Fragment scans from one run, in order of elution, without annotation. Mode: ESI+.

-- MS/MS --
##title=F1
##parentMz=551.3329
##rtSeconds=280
# m/z|Height
85.098|1
89.055|4
121.064|1
133.086|4
155.096|3
165.092|2
177.115|2
199.125|1
209.115|1
221.138|1
232.133|1
247.210|1
451.243|1
540.836|1
548.324|2
548.849|3
549.336|2
551.330|100

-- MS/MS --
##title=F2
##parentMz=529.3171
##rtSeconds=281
# m/z|Height
89.055|4
121.061|2
133.082|3
146.094|1
155.098|1
165.090|2
166.088|2
177.108|4
221.137|3
247.205|1
291.232|2
455.256|1
526.313|3
526.640|3
526.819|2
526.970|2
527.339|4
529.317|100

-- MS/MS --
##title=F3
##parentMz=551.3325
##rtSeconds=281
# m/z|Height
85.097|1
89.057|3
133.084|4
155.097|1
165.088|1
177.111|4
199.126|4
221.139|1
254.139|1
265.165|2
333.719|1
451.226|1
477.256|1
540.348|2
548.316|2
548.828|2
549.353|3
551.330|100

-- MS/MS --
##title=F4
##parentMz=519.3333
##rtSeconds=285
# m/z|Height
133.084|3
516.314|2
516.832|3
517.371|100
519.332|56

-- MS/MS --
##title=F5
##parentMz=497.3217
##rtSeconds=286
# m/z|Height
89.054|4
99.114|2
133.084|8
134.083|1
155.096|2
166.094|1
177.109|5
188.103|1
221.135|1
222.146|1
283.175|1
327.202|2
486.833|1
494.316|2
494.813|2
495.305|4
495.387|2
497.318|100

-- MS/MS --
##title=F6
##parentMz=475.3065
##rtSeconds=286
# m/z|Height
89.056|2
133.083|2
373.215|2
472.297|2
473.345|100
475.307|77

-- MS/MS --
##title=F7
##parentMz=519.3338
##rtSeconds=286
# m/z|Height
177.113|2
516.818|3
517.372|100
519.333|66

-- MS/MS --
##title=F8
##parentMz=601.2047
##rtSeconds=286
# m/z|Height
89.059|1
121.068|2
188.106|1
233.083|4
275.202|1
319.223|1
336.147|1
381.092|7
408.710|1
479.167|6
580.331|1
591.368|2
592.899|1
597.386|2
598.397|2
599.344|1
599.392|2
601.204|100

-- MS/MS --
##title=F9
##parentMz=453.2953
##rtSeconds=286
# m/z|Height
85.099|2
87.042|1
89.054|6
133.044|1
133.083|5
144.077|1
177.111|3
195.126|1
283.183|1
301.283|2
301.724|1
325.035|2
371.208|2
427.332|2
450.790|4
451.273|3
451.369|2
453.294|100

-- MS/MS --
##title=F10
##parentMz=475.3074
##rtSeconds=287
# m/z|Height
133.082|3
177.114|4
221.138|2
464.318|2
472.291|2
472.794|3
473.346|81
475.306|100

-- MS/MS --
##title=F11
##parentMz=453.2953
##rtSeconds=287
# m/z|Height
85.097|3
89.055|4
90.058|1
102.065|1
133.083|6
177.110|2
221.140|2
233.148|1
254.151|1
257.246|1
279.207|1
283.176|1
351.208|1
371.220|1
450.789|4
451.287|2
451.361|2
453.295|100

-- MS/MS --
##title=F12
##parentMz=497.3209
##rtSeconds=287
# m/z|Height
89.056|4
99.113|1
124.078|1
127.142|1
133.083|4
177.111|3
188.100|2
199.126|1
232.125|2
395.224|2
395.728|1
486.321|1
486.832|2
494.308|1
494.807|3
495.347|1
495.383|2
497.319|100

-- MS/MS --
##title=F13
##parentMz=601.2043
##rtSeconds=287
# m/z|Height
133.083|2
169.184|1
189.096|1
233.075|6
235.079|1
248.109|1
303.012|1
331.711|1
381.092|8
431.689|1
448.086|1
479.163|2
479.199|1
535.099|1
563.862|1
599.147|1
599.415|1
601.204|100

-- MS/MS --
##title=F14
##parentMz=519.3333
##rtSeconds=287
# m/z|Height
89.055|2
133.080|2
144.076|1
166.085|1
177.115|2
254.141|2
417.746|1
516.372|1
517.372|57
519.334|100

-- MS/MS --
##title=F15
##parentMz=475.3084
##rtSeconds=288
# m/z|Height
89.057|1
124.081|1
133.084|3
134.086|1
144.071|1
177.113|3
472.313|2
472.797|1
473.345|42
473.654|1
475.306|100

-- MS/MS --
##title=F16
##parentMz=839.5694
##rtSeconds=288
# m/z|Height
133.083|1
221.142|1
272.283|1
809.846|1
835.624|1
836.595|1
837.554|1
839.569|100

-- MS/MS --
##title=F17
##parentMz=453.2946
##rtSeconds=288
# m/z|Height
85.086|1
87.042|1
89.056|5
99.111|1
117.086|1
133.084|5
155.095|1
166.092|1
177.108|2
188.105|1
221.139|1
254.143|1
351.702|1
442.322|1
450.785|3
451.230|1
451.322|1
453.293|100

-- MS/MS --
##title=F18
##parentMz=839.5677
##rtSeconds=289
# m/z|Height
133.084|1
835.619|1
836.622|1
837.551|1
839.570|100

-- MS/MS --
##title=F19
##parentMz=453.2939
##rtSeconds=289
# m/z|Height
85.096|2
89.046|1
102.061|1
113.131|1
124.076|1
133.085|4
155.104|1
177.111|4
188.100|1
221.141|1
279.208|1
351.198|1
406.261|1
418.858|1
450.274|1
450.782|2
451.323|1
453.292|100

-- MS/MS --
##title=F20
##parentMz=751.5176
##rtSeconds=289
# m/z|Height
751.403|1
751.517|100
751.621|1

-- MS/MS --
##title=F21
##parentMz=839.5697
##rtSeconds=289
# m/z|Height
177.111|1
835.528|1
835.617|1
839.569|100

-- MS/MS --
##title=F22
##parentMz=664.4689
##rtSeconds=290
# m/z|Height
482.388|2
664.469|100

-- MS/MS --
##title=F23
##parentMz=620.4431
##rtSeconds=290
# m/z|Height
311.946|2
393.966|3
415.975|2
455.989|2
475.993|2
477.986|5
540.005|13
541.008|2
558.015|4
620.443|100

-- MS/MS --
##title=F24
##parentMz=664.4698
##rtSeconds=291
# m/z|Height
663.466|100
664.470|34

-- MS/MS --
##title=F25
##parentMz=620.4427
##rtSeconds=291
# m/z|Height
329.960|2
393.974|2
413.981|3
475.989|2
477.991|2
540.006|10
541.012|2
558.016|3
620.443|100

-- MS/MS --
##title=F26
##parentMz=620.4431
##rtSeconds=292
# m/z|Height
331.954|2
393.969|2
475.994|2
477.989|4
540.006|7
558.014|3
620.443|100

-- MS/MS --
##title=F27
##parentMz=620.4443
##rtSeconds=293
# m/z|Height
269.937|2
321.245|2
331.948|2
393.970|3
413.977|2
455.984|2
475.997|2
477.988|4
540.006|13
558.013|3
620.443|100

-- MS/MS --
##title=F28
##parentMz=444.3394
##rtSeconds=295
# m/z|Height
179.069|4
259.033|4
315.096|7
333.107|4
343.165|2
371.157|3
389.171|16
390.174|2
444.338|100

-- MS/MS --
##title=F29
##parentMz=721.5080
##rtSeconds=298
# m/z|Height
102.067|1
103.074|2
157.098|2
201.113|2
303.172|2
365.136|1
385.155|1
385.183|4
407.272|1
410.873|1
446.242|1
583.080|2
595.086|2
602.410|1
642.288|1
718.467|2
719.413|2
721.508|100

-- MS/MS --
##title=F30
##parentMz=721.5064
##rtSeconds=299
# m/z|Height
149.059|3
157.096|2
291.838|2
306.836|1
335.277|1
337.102|2
367.126|2
380.348|2
411.238|1
443.142|2
458.176|2
553.357|1
586.979|1
646.065|2
717.901|2
718.463|2
719.439|2
721.506|100

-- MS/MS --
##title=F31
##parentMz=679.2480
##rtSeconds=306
# m/z|Height
337.104|46
338.107|6
365.136|100
366.139|20
367.139|4
677.481|53
677.563|2

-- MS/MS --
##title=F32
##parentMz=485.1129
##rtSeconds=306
# m/z|Height
185.010|42
187.111|21
187.142|18
217.196|16
221.131|15
265.258|14
303.987|16
309.192|18
326.253|14
341.105|20
424.331|14
445.305|16
468.257|16
469.328|48
470.324|14
478.285|22
483.441|14
485.118|100

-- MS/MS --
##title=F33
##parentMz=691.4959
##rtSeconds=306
# m/z|Height
188.101|11
206.099|9
267.158|8
301.140|9
337.109|8
338.271|8
339.106|9
451.266|10
515.817|11
647.956|8
649.122|8
672.405|11
675.709|11
677.483|8
687.743|15
688.399|12
689.880|13
691.498|100

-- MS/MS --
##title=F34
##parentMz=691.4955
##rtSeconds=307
# m/z|Height
203.041|7
223.102|7
291.245|7
319.178|6
323.224|6
329.205|6
365.125|16
470.264|8
536.832|6
607.304|6
631.418|14
677.770|6
688.485|6
689.065|6
689.387|6
689.431|12
689.471|8
691.496|100

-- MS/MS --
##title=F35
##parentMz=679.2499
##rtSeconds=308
# m/z|Height
195.053|3
208.889|3
233.799|3
310.291|3
337.104|47
338.110|13
351.158|4
365.137|100
365.192|3
366.140|25
367.140|5
377.205|3
386.144|3
513.264|4
517.382|3
615.441|3
677.418|7
677.487|23

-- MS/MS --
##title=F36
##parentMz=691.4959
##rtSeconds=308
# m/z|Height
117.088|6
127.119|7
301.223|5
317.287|5
337.094|6
356.221|5
395.382|5
398.206|5
405.259|5
519.201|6
530.409|5
546.278|6
604.104|5
649.263|6
653.320|5
683.399|5
689.458|6
691.498|100

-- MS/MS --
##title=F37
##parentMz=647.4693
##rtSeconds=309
# m/z|Height
167.156|2
178.015|2
213.093|3
269.096|3
335.256|2
337.047|4
337.105|100
338.110|9
351.256|2
405.222|2
435.202|2
644.005|5
645.434|2
647.469|48

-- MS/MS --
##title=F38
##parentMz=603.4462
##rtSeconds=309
# m/z|Height
115.960|5
281.108|5
297.172|6
301.077|5
319.181|5
394.271|5
409.345|6
410.165|7
419.369|5
499.256|5
550.047|5
560.014|5
560.154|5
565.271|6
566.347|5
576.297|5
601.493|6
603.445|100

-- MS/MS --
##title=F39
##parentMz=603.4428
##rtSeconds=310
# m/z|Height
117.090|4
155.103|4
167.060|4
227.125|4
337.108|11
382.293|5
392.914|4
502.157|4
515.124|6
532.629|4
562.279|4
600.262|5
600.365|5
600.450|4
600.515|7
600.941|4
601.418|10
603.439|100

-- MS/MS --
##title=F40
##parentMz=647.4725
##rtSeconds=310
# m/z|Height
124.078|3
336.121|2
337.106|100
338.113|14
357.201|2
365.136|4
481.878|2
530.625|4
570.033|3
609.256|2
638.398|3
644.435|5
645.451|8
645.559|3
645.618|2
645.903|3
647.470|60

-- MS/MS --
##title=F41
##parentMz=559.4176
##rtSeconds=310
# m/z|Height
165.069|4
209.119|3
225.126|6
235.065|3
326.204|6
340.937|4
346.997|4
369.248|4
460.299|3
461.293|3
499.185|3
522.050|3
524.277|3
539.346|3
543.329|3
556.393|4
557.411|3
559.416|100

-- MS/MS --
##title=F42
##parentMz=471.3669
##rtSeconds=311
# m/z|Height
80.945|6
137.130|5
153.046|5
187.096|5
208.081|6
219.170|6
226.023|5
227.183|5
356.126|5
379.314|6
391.338|6
404.810|6
411.328|8
423.328|8
453.332|16
455.343|6
469.334|10
471.364|100

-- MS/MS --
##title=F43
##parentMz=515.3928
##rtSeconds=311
# m/z|Height
105.031|5
166.086|6
217.960|4
221.154|6
267.268|4
288.200|4
321.228|4
337.112|8
347.221|7
391.120|5
393.224|5
475.261|4
485.815|4
495.291|4
499.549|6
513.341|7
513.370|11
515.389|100

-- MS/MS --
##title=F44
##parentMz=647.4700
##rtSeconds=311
# m/z|Height
135.106|2
216.010|2
221.116|4
234.125|3
336.709|2
337.105|100
338.107|16
413.134|2
438.347|2
498.734|3
503.063|2
570.198|3
628.489|2
644.011|6
645.399|2
645.440|2
645.467|3
647.470|33

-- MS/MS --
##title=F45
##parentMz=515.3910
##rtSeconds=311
# m/z|Height
99.075|3
163.071|3
197.023|3
201.114|2
218.982|2
341.321|2
359.283|5
389.353|3
414.199|3
451.286|3
457.329|3
473.693|2
477.326|2
512.304|3
513.318|3
513.365|10
513.849|2
515.391|100

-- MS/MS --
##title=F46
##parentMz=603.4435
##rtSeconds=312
# m/z|Height
110.036|4
186.111|4
241.191|4
297.237|4
323.112|5
337.104|15
359.247|4
365.140|9
398.239|5
419.328|4
435.271|4
470.290|4
600.391|4
600.429|4
601.301|4
601.416|6
601.672|5
603.442|100

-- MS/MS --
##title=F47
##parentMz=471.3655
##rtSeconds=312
# m/z|Height
79.050|5
167.102|3
199.124|5
199.148|3
203.015|3
223.097|3
227.126|3
259.166|3
355.313|3
381.276|3
395.316|4
428.240|4
435.328|4
438.234|3
441.745|5
468.224|3
468.362|3
471.366|100

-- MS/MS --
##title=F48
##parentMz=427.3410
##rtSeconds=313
# m/z|Height
115.068|4
130.107|5
145.094|6
245.148|6
247.173|4
254.245|4
255.139|6
273.048|6
293.250|4
295.147|7
335.330|4
353.284|4
410.318|7
411.356|7
424.777|5
425.213|4
425.351|4
427.340|100

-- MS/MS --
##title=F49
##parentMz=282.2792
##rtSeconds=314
# m/z|Height
81.074|9
83.076|10
85.053|8
114.088|9
128.104|8
149.131|7
163.147|11
165.169|8
182.159|8
205.075|7
215.867|6
243.126|10
247.235|8
259.914|8
263.165|6
265.243|9
266.254|15
282.282|100

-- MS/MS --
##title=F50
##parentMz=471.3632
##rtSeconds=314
# m/z|Height
125.094|5
202.165|5
222.194|7
233.067|6
249.090|4
297.298|5
411.323|10
426.963|6
430.306|4
435.319|5
437.343|19
453.363|5
455.399|5
456.379|5
468.370|5
469.208|6
469.360|7
471.365|100

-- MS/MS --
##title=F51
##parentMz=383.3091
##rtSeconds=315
# m/z|Height
121.096|8
155.971|8
163.122|11
208.099|8
252.995|6
254.099|10
255.072|6
268.005|11
271.205|8
334.217|7
347.004|9
352.674|7
360.277|8
365.235|12
366.301|7
381.162|5
383.309|100

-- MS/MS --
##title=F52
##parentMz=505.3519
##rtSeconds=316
# m/z|Height
83.048|6
87.040|6
109.029|9
133.080|7
170.008|6
197.061|7
197.089|8
204.120|6
225.110|6
233.232|6
322.278|6
378.190|7
427.363|8
451.232|6
456.207|9
463.289|6
503.315|6
505.348|100

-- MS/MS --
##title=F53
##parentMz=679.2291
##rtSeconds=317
# m/z|Height
90.976|2
249.171|2
301.086|3
306.126|3
331.338|2
332.867|2
337.105|40
338.110|8
365.137|100
366.140|19
367.198|4
461.352|2
515.431|2
620.444|2
644.022|2
675.458|4
676.431|4
677.479|7

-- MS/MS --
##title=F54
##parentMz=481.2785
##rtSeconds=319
# m/z|Height
145.097|11
163.075|10
170.903|8
212.154|10
219.208|8
267.042|11
285.111|9
293.213|11
427.217|9
441.332|8
443.350|45
444.362|29
461.362|12
461.412|8
462.371|18
478.312|8
479.353|43
481.277|100

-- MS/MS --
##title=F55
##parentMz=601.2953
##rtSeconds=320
# m/z|Height
160.023|26
161.118|20
179.063|29
205.012|20
241.140|18
287.096|19
315.097|100
348.774|18
365.137|41
471.166|25
490.197|29
499.237|22
527.252|35
528.236|25
538.510|23
545.255|59
546.264|19
599.453|20

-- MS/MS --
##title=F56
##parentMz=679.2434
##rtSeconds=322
# m/z|Height
85.100|4
239.128|3
254.954|4
301.847|4
319.183|4
337.106|91
338.111|12
339.139|3
343.102|4
353.284|4
365.055|6
365.138|100
366.141|52
374.875|4
381.219|5
530.271|4
677.337|5
677.472|5

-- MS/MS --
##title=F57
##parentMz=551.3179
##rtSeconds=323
# m/z|Height
80.944|7
123.112|4
177.112|4
223.065|4
236.080|5
333.298|4
338.113|4
365.125|8
395.239|4
414.231|5
437.339|4
477.247|7
491.296|4
532.556|5
534.370|4
549.312|4
549.365|9
551.320|100

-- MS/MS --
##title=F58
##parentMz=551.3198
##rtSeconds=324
# m/z|Height
210.113|2
249.170|3
337.102|2
368.990|2
377.196|2
404.224|2
432.971|3
456.445|2
467.309|2
490.299|2
495.018|3
495.264|3
514.311|2
548.378|2
548.613|5
549.304|5
549.369|6
551.321|100

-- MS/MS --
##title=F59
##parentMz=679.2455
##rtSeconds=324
# m/z|Height
115.960|2
128.152|2
161.087|2
165.121|3
275.799|3
277.982|3
333.187|2
337.105|46
338.111|5
346.818|3
365.136|100
366.140|16
367.141|3
425.404|3
445.379|3
675.464|4
676.468|4
677.460|4

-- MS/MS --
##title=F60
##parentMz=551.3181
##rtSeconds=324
# m/z|Height
195.136|5
209.076|5
222.121|7
222.857|5
225.108|5
267.013|6
267.151|5
298.339|10
300.263|5
337.101|9
371.100|6
477.227|6
493.323|5
499.348|5
548.074|8
549.295|9
549.379|14
551.320|100

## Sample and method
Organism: Homo sapiens
MS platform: maXis
Material: feces
Clinical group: healthy
Project: DrugMetabolism
